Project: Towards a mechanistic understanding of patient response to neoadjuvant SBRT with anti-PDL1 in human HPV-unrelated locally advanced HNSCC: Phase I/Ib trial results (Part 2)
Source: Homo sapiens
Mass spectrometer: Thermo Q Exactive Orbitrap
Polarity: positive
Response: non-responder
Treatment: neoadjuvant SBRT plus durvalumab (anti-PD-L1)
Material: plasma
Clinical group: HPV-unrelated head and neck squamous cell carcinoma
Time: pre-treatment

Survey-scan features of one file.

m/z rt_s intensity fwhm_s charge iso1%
351.019 78 2.4e4 3 - -
137.964 78 1.8e4 3 - -
224.039 78 2.2e4 3 - -
151.061 79 1.8e4 4 - -
99.014 80 4.5e4 2 - -
119.081 80 7.3e4 16 - -
194.096 80 5.5e4 35 - -
91.050 80 2.6e4 16 - -
187.984 80 2.2e4 10 - -
209.153 80 2.1e4 5 - -
84.960 80 1.6e4 5 - -
151.075 81 2.2e4 17 - -
75.055 81 2.4e5 47 - -
98.071 81 8.5e4 30 - -
99.055 81 7.9e4 51 - -
100.087 81 5.0e4 10 - -
128.118 81 5.0e4 18 - -
99.013 81 4.4e4 2 - -
142.097 81 3.2e4 14 - -
95.044 81 3.1e4 22 - -
116.082 81 2.6e4 15 - -
159.084 81 2.6e4 15 - -
168.123 81 2.2e4 3 - -
288.003 81 2.0e4 8 - -
101.071 81 3.0e5 32 - -
161.969 81 1.2e5 52 - -
126.103 81 1.2e5 17 - -
111.092 81 5.5e4 23 - -
122.060 81 2.8e4 2 - -
139.963 81 2.7e4 10 - -
390.987 81 2.7e4 5 - -
108.067 81 2.5e4 5 - -
139.098 81 2.3e4 5 - -
173.117 81 2.2e4 11 - -
183.138 81 2.1e4 4 - -
167.129 81 2.1e4 3 - -
252.943 81 1.9e4 6 - -
110.060 81 1.9e4 3 - -
159.102 81 1.9e4 2 - -
135.117 81 1.9e4 5 - -
108.517 82 1.8e5 43 - -
69.070 82 2.5e4 11 - -
238.952 82 1.8e4 5 - -
167.963 82 3.4e4 7 - -
115.050 82 2.1e4 3 - -
213.185 83 2.3e4 9 - -
214.988 83 2.1e4 3 - -
195.138 83 1.9e4 2 - -
403.968 84 2.0e4 2 - -
83.037 84 1.7e4 3 - -
153.998 84 8.9e4 12 - -
136.062 84 4.6e4 16 - -
357.008 84 4.5e4 18 - -
199.001 84 3.1e4 45 - -
113.107 84 3.0e4 34 - -
85.028 84 2.6e4 6 - -
333.913 84 2.0e4 3 - -
247.128 84 1.9e4 3 - -
126.972 84 3.5e5 51 - -
162.967 84 3.3e5 46 - -
200.972 84 3.3e5 54 - -
79.021 84 3.2e5 56 - -
130.008 84 2.6e5 41 - -
134.972 84 2.2e5 46 - -
190.979 84 1.8e5 14 - -
162.998 84 1.6e5 19 - -
159.969 84 1.6e5 34 - -
148.018 84 1.3e5 41 - -
190.993 84 1.3e5 18 - -
116.972 84 1.3e5 54 - -
132.957 84 1.2e5 42 - -
192.976 84 1.1e5 13 - -
117.970 84 1.0e5 50 - -
130.966 84 9.9e4 37 - -
176.972 84 8.0e4 27 - -
194.975 84 7.5e4 9 - -
152.939 84 7.5e4 46 - -
149.953 84 7.4e4 14 - -
139.075 84 6.5e4 62 - -
131.930 84 5.4e4 35 - -
151.950 84 4.6e4 14 - -
128.019 84 4.1e4 45 - -
331.915 84 3.6e4 49 - -
208.039 84 3.2e4 38 - -
181.993 84 2.7e4 12 - -
123.080 84 2.4e4 13 - -
137.964 84 2.1e4 4 - -
141.979 85 6.6e4 13 - -
182.947 85 3.8e4 15 - -
325.220 85 3.6e4 13 - -
153.948 85 3.3e4 15 - -
77.999 85 3.0e4 18 - -
169.997 85 2.8e4 36 - -
145.980 85 2.7e4 13 - -
236.947 85 2.6e4 12 - -
170.961 85 2.4e4 3 - -
166.004 85 2.3e4 7 - -
181.122 85 2.3e4 11 - -
153.936 85 2.2e4 4 - -
119.014 85 1.9e4 3 - -
301.141 85 1.9e4 6 - -
187.931 85 1.8e4 3 - -
99.014 85 6.0e4 16 - -
211.136 85 3.8e4 24 - -
234.956 85 2.6e4 13 - -
112.076 85 2.0e4 8 - -
138.986 86 9.0e4 20 - -
174.953 86 8.2e4 19 - -
151.941 86 6.3e4 45 - -
118.967 86 6.0e4 53 - -
193.965 86 5.1e4 41 - -
129.055 86 2.7e4 35 - -
235.169 86 2.7e4 12 - -
138.480 86 2.5e4 4 - -
199.108 86 2.2e4 3 - -
200.012 86 2.1e4 3 - -
234.133 86 1.9e4 4 - -
167.977 86 7.2e4 13 - -
120.024 87 1.9e5 45 - -
143.997 87 9.1e4 46 - -
163.965 87 5.0e4 44 - -
204.989 87 2.9e4 12 - -
101.012 87 2.4e4 7 - -
158.972 87 3.1e4 25 - -
237.945 87 3.0e4 35 - -
138.980 87 2.5e4 10 - -
174.112 87 2.3e4 5 - -
137.079 87 1.8e4 4 - -
198.978 87 1.7e4 4 - -
193.989 87 2.4e4 27 - -
326.937 87 2.2e4 7 - -
131.974 88 1.5e5 34 - -
199.029 88 1.0e5 41 - -
149.940 88 5.2e4 25 - -
155.990 88 2.8e4 9 - -
220.051 88 2.6e4 28 - -
111.044 88 2.2e4 4 - -
157.122 88 2.0e4 5 - -
224.039 88 2.5e4 13 - -
130.123 88 2.4e4 16 - -
149.060 89 7.5e4 23 - -
133.930 89 5.6e4 49 - -
131.049 89 4.3e4 13 - -
91.054 89 2.5e4 20 - -
170.961 89 2.5e4 16 - -
101.011 89 2.4e4 5 - -
181.122 89 2.2e4 6 - -
153.936 89 1.8e4 3 - -
86.096 89 2.9e5 13 - -
130.086 89 1.7e5 19 - -
122.547 89 7.4e4 3 - -
162.149 89 6.7e4 11 - -
111.055 89 4.2e4 58 - -
133.101 89 3.4e4 28 - -
152.036 89 2.8e4 14 - -
176.128 89 2.8e4 10 - -
252.943 89 2.2e4 4 - -
182.029 90 2.5e5 16 - -
110.522 90 8.0e4 20 - -
116.524 90 2.3e4 12 - -
237.020 90 2.2e4 6 - -
223.096 90 2.0e4 3 - -
210.024 90 1.1e5 17 - -
95.085 90 4.5e4 56 - -
160.133 90 3.7e4 12 - -
94.545 90 2.3e4 2 - -
187.931 90 2.0e4 4 - -
250.147 90 1.9e4 3 - -
159.006 90 1.8e4 3 - -
103.054 90 6.5e4 12 - -
117.102 90 5.6e4 15 - -
236.074 90 5.1e4 36 - -
180.950 90 4.5e4 13 - -
144.081 90 3.9e4 10 - -
116.966 90 3.1e4 20 - -
199.169 90 3.1e4 26 - -
167.963 90 2.8e4 3 - -
164.067 90 2.4e4 7 - -
156.102 90 2.2e4 5 - -
209.092 91 1.9e5 9 1 11
192.065 91 5.0e4 7 - -
196.044 91 2.9e4 11 - -
252.174 91 2.4e4 15 - -
172.018 91 2.0e4 7 - -
266.086 91 2.4e4 4 - -
235.169 91 2.3e4 13 - -
141.102 91 4.6e4 13 - -
127.123 91 4.6e4 12 - -
118.065 91 4.2e4 17 - -
139.112 91 3.1e4 28 - -
118.978 91 2.6e4 25 - -
143.107 91 2.6e4 19 - -
146.060 91 2.4e4 6 - -
93.070 91 2.3e4 3 - -
111.080 91 2.2e4 2 - -
234.170 91 1.9e4 5 - -
159.113 92 2.9e4 18 - -
137.964 92 2.2e4 3 - -
224.076 92 2.8e5 13 - -
99.080 92 3.3e4 44 - -
205.045 92 2.1e4 10 - -
211.131 92 2.1e4 4 - -
250.075 93 2.8e4 11 - -
229.055 93 4.1e4 13 - -
96.515 93 2.2e4 7 - -
135.117 93 1.8e4 3 - -
101.011 94 2.6e4 1 - -
185.153 94 2.1e4 7 - -
145.134 94 9.6e4 13 - -
144.138 94 7.7e4 16 - -
120.102 94 4.7e4 12 - -
290.159 94 4.0e4 10 - -
251.074 94 2.5e4 11 - -
104.107 94 2.9e5 13 - -
92.071 94 3.7e4 19 - -
125.096 94 2.9e4 38 - -
146.081 94 2.9e4 17 - -
116.082 94 2.4e4 3 - -
86.084 94 2.3e4 10 - -
99.092 94 2.1e4 6 - -
213.185 94 2.0e4 9 - -
202.973 94 1.7e4 3 - -
252.070 95 2.6e5 17 - -
222.080 95 3.4e4 12 - -
236.947 95 2.6e4 7 - -
152.036 95 2.6e4 4 - -
122.096 95 2.5e4 5 - -
229.011 95 2.2e4 4 - -
166.999 95 2.0e4 4 - -
303.921 95 3.6e4 42 - -
200.996 95 2.6e4 9 - -
333.913 95 2.5e4 8 - -
204.989 95 2.2e4 9 - -
137.079 95 2.2e4 5 - -
226.073 95 2.4e4 10 - -
122.058 96 3.2e4 17 - -
187.984 96 3.0e4 10 - -
180.034 96 2.9e4 15 - -
181.033 96 2.8e4 15 - -
168.123 96 2.6e4 3 - -
174.112 96 2.0e4 4 - -
240.102 96 2.9e4 5 - -
101.096 96 2.7e4 20 - -
101.073 96 2.1e4 2 - -
148.977 97 7.5e4 29 - -
189.959 97 6.7e4 26 - -
148.097 97 6.3e4 18 - -
391.986 97 4.0e4 9 - -
187.931 97 2.9e4 3 - -
139.963 97 2.8e4 7 - -
638.099 97 2.3e4 2 - -
88.023 97 2.2e4 4 - -
156.102 97 2.2e4 5 - -
331.053 97 2.1e4 2 - -
209.153 97 2.0e4 7 - -
132.035 97 3.9e4 7 - -
223.079 97 3.0e4 13 - -
158.972 97 2.5e4 7 - -
129.091 97 2.4e4 9 - -
326.936 97 2.3e4 4 - -
266.086 97 2.1e4 4 - -
197.153 97 1.9e4 6 - -
271.226 97 1.7e4 4 - -
138.980 97 1.6e4 4 - -
181.122 97 2.3e4 7 - -
252.174 97 2.3e4 2 - -
69.070 98 2.3e4 6 - -
99.014 99 4.5e4 3 - -
165.091 99 2.2e4 4 - -
174.112 99 2.1e4 3 - -
155.070 100 2.6e4 16 - -
317.084 100 2.1e4 7 - -
77.999 100 2.0e4 3 - -
252.943 100 1.7e4 4 - -
173.117 100 1.9e4 4 - -
224.128 100 6.5e4 12 - -
389.988 100 4.3e4 20 - -
291.950 100 3.0e4 35 - -
204.123 100 2.1e4 4 - -
211.169 100 1.7e4 3 - -
353.044 100 1.7e4 2 - -
88.112 101 1.7e5 7 - -
250.147 101 2.4e4 8 - -
115.039 101 2.0e4 13 - -
269.211 101 1.8e4 6 - -
118.122 101 3.0e4 3 - -
139.050 101 2.4e4 7 - -
96.515 101 2.3e4 6 - -
137.964 101 2.1e4 2 - -
125.071 101 9.3e4 5 - -
137.096 101 4.4e4 4 - -
128.951 102 3.1e5 27 - -
242.982 102 1.3e5 55 - -
103.050 102 1.2e5 69 - -
125.972 102 8.2e4 7 - -
290.159 102 8.0e4 2 - -
142.967 102 3.7e4 50 - -
171.993 102 2.8e5 36 - -
186.956 102 2.0e5 28 - -
177.952 102 1.8e5 48 - -
151.096 102 1.5e5 7 - -
129.102 102 1.0e5 2 - -
208.133 102 9.9e4 3 - -
166.097 102 6.2e4 3 - -
173.078 102 4.8e4 4 - -
222.112 102 4.2e4 2 - -
168.123 102 3.5e4 4 - -
187.931 102 3.2e4 4 - -
132.034 102 3.1e4 3 - -
97.040 102 2.9e4 28 - -
101.012 102 2.8e4 4 - -
140.011 102 2.4e4 8 - -
307.889 102 2.3e4 3 - -
220.118 103 3.6e5 1 - -
99.014 103 4.7e4 5 - -
197.992 103 3.0e4 31 - -
169.977 103 1.7e5 13 - -
281.113 103 1.4e5 2 - -
828.423 103 8.7e4 1 - -
227.982 103 7.6e4 12 - -
213.098 103 7.3e4 1 - -
157.122 103 2.6e4 9 - -
195.123 103 2.8e5 2 - -
296.149 103 2.3e5 1 1 23
176.953 103 2.1e5 47 - -
354.011 103 1.8e5 20 - -
304.175 103 1.5e5 1 - -
98.961 103 1.1e5 7 - -
178.949 103 8.5e4 12 - -
97.514 103 6.0e4 36 - -
208.190 103 5.8e4 6 - -
100.957 103 4.7e4 2 - -
125.107 104 3.5e5 1 - -
150.128 104 3.4e5 2 - -
143.118 104 2.5e5 1 - -
117.959 104 2.0e5 53 - -
111.984 104 1.8e5 22 - -
189.979 104 1.8e5 2 - -
256.175 104 1.6e5 1 - -
207.110 104 1.4e5 1 - -
100.513 104 1.4e5 39 - -
217.107 104 1.4e5 59 - -
147.977 104 1.3e5 1 - -
150.996 104 1.3e5 11 - -
89.060 104 1.3e5 49 - -
124.956 104 1.1e5 10 - -
230.186 104 1.1e5 1 - -
170.045 104 9.7e4 2 - -
165.983 104 9.4e4 7 - -
219.042 104 9.3e4 2 - -
100.967 104 7.9e4 49 - -
356.009 104 7.8e4 20 - -
659.832 104 5.9e4 2 - -
199.180 104 5.6e4 5 - -
142.984 104 5.5e4 7 - -
169.122 104 4.8e4 27 - -
310.021 104 4.5e4 11 - -
228.232 104 4.1e4 8 - -
143.073 104 3.6e5 1 - -
308.019 104 3.6e5 1 - -
316.175 104 3.5e5 1 - -
307.022 104 2.8e5 1 - -
137.987 104 2.7e5 3 - -
301.139 104 2.2e5 2 - -
160.076 104 1.8e5 1 - -
324.216 104 1.7e5 26 - -
296.993 104 1.5e5 1 - -
152.995 104 1.1e5 15 - -
215.128 104 1.0e5 27 - -
394.074 104 9.8e4 1 - -
191.978 104 8.7e4 2 - -
180.159 104 8.7e4 27 - -
98.060 104 7.3e4 3 - -
168.998 104 7.3e4 5 - -
149.988 104 6.9e4 3 - -
79.498 104 6.4e4 18 - -
158.083 104 6.3e4 2 - -
81.520 104 6.1e4 2 - -
157.994 104 6.0e4 2 - -
158.154 104 5.6e4 27 - -
142.123 104 5.5e4 3 - -
138.480 104 5.2e4 3 - -
81.070 104 4.6e4 57 - -
196.993 104 4.5e4 7 - -
334.911 104 4.3e4 26 - -
129.055 104 4.1e4 3 - -
237.019 104 3.5e4 5 - -
140.996 104 2.6e5 60 - -
195.113 104 2.5e5 1 - -
283.174 104 2.3e5 1 - -
107.070 104 2.0e5 59 - -
183.020 104 1.7e5 5 - -
242.034 104 1.6e5 6 - -
69.045 104 1.3e5 7 - -
136.112 104 1.3e5 2 - -
171.034 104 1.3e5 9 - -
165.031 104 9.0e4 46 - -
166.991 104 7.4e4 5 - -
112.967 104 7.0e4 50 - -
233.138 104 7.0e4 6 - -
